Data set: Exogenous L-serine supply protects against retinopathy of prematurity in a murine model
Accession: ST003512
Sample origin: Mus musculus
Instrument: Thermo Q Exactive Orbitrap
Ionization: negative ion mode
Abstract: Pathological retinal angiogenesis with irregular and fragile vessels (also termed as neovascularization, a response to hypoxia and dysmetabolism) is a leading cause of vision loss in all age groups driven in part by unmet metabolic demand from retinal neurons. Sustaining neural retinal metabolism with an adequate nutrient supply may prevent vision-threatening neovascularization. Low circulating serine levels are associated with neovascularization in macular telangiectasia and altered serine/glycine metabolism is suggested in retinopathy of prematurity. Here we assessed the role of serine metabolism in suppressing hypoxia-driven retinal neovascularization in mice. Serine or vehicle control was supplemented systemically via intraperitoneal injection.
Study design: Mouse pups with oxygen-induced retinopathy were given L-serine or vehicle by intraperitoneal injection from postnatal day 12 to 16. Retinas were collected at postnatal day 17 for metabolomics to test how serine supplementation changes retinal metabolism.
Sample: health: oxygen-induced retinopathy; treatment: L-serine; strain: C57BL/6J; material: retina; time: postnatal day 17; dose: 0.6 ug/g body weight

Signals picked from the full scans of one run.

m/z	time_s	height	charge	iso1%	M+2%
111.0185	328	3.8e5	1	4	-
146.9644	329	1.9e5	-	-	-
135.9881	333	4.8e5	1	2	7
119.9932	334	4.7e6	1	2	7
104.0161	338	2.0e6	1	2	2
151.9830	338	8.1e5	1	3	7
87.0075	338	2.8e5	-	-	-
80.9639	341	3.7e5	-	-	-
103.0387	350	6.2e5	-	-	-
172.0613	352	1.4e5	-	-	-
135.0427	354	1.7e5	-	-	-
155.0447	355	2.3e5	1	7	-
189.0324	356	8.5e5	1	5	5
134.0736	356	1.4e5	-	-	-
181.0491	358	3.5e5	1	9	-
329.0838	359	2.1e5	1	15	-
456.1293	359	1.8e5	1	19	-
132.0110	359	1.6e5	-	-	-
134.0179	360	2.0e5	-	-	-
134.0743	360	1.5e5	-	-	-
541.1706	361	1.2e5	1	18	-
135.0428	363	3.2e5	1	6	-
134.0456	364	2.3e7	1	5	-
533.1850	364	4.6e5	1	19	3
288.0702	364	1.3e5	-	-	-
124.0501	365	1.6e5	-	-	-
196.0270	368	2.2e6	1	4	4
266.0883	368	4.3e5	-	-	-
166.0164	369	3.9e6	-	-	-
168.0122	370	1.2e5	-	-	-
178.0165	373	1.4e6	1	4	4
167.0197	373	1.3e5	-	-	-
155.0083	376	1.1e5	-	-	-
111.0186	377	1.2e5	-	-	-
218.1019	387	4.5e6	1	9	1
172.9564	388	2.0e5	-	-	-
154.9458	388	1.2e5	-	-	-
147.0660	395	1.8e5	-	-	-
462.1716	397	4.1e5	1	16	-
152.0007	402	5.8e5	1	3	-
